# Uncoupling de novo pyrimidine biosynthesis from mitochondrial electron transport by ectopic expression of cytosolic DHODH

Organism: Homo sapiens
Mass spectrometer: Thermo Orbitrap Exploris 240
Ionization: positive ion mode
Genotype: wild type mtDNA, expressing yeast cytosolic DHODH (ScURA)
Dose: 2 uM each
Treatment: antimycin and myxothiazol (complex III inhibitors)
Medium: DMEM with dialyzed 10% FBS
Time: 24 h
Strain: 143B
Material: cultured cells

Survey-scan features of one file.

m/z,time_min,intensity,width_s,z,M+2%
572.335,1.24,2.3e5,19,-,-
380.337,1.24,1.9e5,15,-,-
567.292,1.24,1.5e5,4,-,-
488.348,1.24,1.1e5,4,-,-
444.332,1.24,1.0e5,7,-,-
277.180,1.26,9.2e5,18,-,-
442.317,1.26,7.3e5,21,1,-
520.194,1.26,6.2e5,20,-,-
550.351,1.26,3.8e5,19,1,-
343.169,1.26,3.6e5,22,1,-
359.164,1.26,3.4e5,15,-,-
350.327,1.26,3.3e5,23,-,-
279.232,1.26,2.9e5,19,-,-
262.144,1.26,2.9e5,17,-,-
330.264,1.26,2.6e5,20,-,-
880.084,1.26,2.4e5,11,-,-
207.117,1.26,2.3e5,25,-,-
408.369,1.26,2.2e5,19,-,-
280.162,1.26,2.1e5,21,-,-
309.170,1.26,1.8e5,11,-,-
368.316,1.26,1.4e5,7,-,-
325.159,1.26,1.4e5,7,-,-
283.092,1.26,1.3e5,5,-,-
526.315,1.26,1.3e5,9,-,-
281.248,1.26,1.3e5,8,-,-
522.210,1.26,1.2e5,7,-,-
289.274,1.26,1.1e5,10,-,-
415.288,1.27,1.1e6,19,1,-
395.243,1.27,7.4e5,19,1,-
343.133,1.27,5.1e5,20,-,-
297.243,1.27,3.8e5,16,-,-
295.210,1.27,3.7e5,19,-,-
525.375,1.27,3.3e5,19,-,-
508.304,1.27,2.9e5,16,-,-
270.279,1.27,2.4e5,20,-,-
404.192,1.27,2.4e5,5,-,-
484.327,1.27,2.3e5,15,-,-
733.237,1.27,2.2e5,6,-,-
271.227,1.27,2.0e5,21,-,-
550.386,1.27,1.9e5,6,-,-
383.218,1.27,1.8e5,18,-,-
522.319,1.27,1.8e5,10,-,-
400.306,1.27,1.6e5,20,-,-
312.183,1.27,1.5e5,25,-,-
414.257,1.27,1.5e5,6,-,-
101.052,1.27,1.5e5,4,-,-
357.148,1.27,1.4e5,9,-,-
378.206,1.27,1.4e5,20,-,-
277.216,1.27,1.3e5,15,-,-
130.159,1.27,1.2e5,9,-,-
328.212,1.29,9.3e5,10,1,-
246.152,1.29,4.2e5,11,-,-
356.243,1.29,3.7e5,11,-,-
282.279,1.29,3.2e5,20,-,-
376.191,1.29,2.4e5,24,-,-
344.243,1.29,2.3e5,16,-,-
369.227,1.29,2.2e5,14,-,-
554.288,1.29,2.0e5,18,-,-
260.173,1.29,1.8e5,19,-,-
325.201,1.29,1.8e5,19,-,-
356.280,1.29,1.7e5,24,-,-
222.121,1.29,1.7e5,14,-,-
440.301,1.29,1.7e5,21,-,-
496.304,1.29,1.6e5,19,-,-
275.258,1.29,1.5e5,16,-,-
209.096,1.29,1.4e5,15,-,-
273.185,1.29,1.2e5,7,-,-
530.288,1.30,5.6e5,20,-,-
293.175,1.30,5.5e5,14,-,-
508.376,1.30,4.9e5,20,1,-
312.217,1.30,4.6e5,13,-,-
341.316,1.30,3.5e5,20,-,-
404.188,1.30,3.2e5,11,-,-
393.286,1.30,3.1e5,17,-,-
488.167,1.30,2.2e5,20,-,-
448.137,1.30,2.2e5,11,-,-
286.137,1.30,2.0e5,21,-,-
203.107,1.30,1.9e5,26,-,-
253.216,1.30,1.9e5,17,-,-
568.340,1.30,1.8e5,20,-,-
309.206,1.30,1.6e5,12,-,-
297.170,1.30,1.5e5,5,-,-
486.306,1.30,1.5e5,20,-,-
285.206,1.30,1.2e5,7,-,-
336.181,1.30,1.1e5,12,-,-
295.190,1.32,6.9e5,13,-,-
314.269,1.32,4.4e5,16,-,-
288.253,1.32,4.0e5,19,-,-
259.190,1.32,3.6e5,12,-,-
387.163,1.32,3.0e5,11,-,-
344.316,1.32,2.6e5,13,-,-
520.340,1.32,2.3e5,14,-,-
407.215,1.32,2.2e5,18,-,-
295.227,1.32,2.0e5,17,-,-
528.309,1.32,1.9e5,16,-,-
446.237,1.32,1.7e5,4,-,-
291.253,1.32,1.7e5,12,-,-
269.248,1.32,1.6e5,26,-,-
491.361,1.32,1.5e5,16,-,-
340.248,1.32,1.4e5,8,-,-
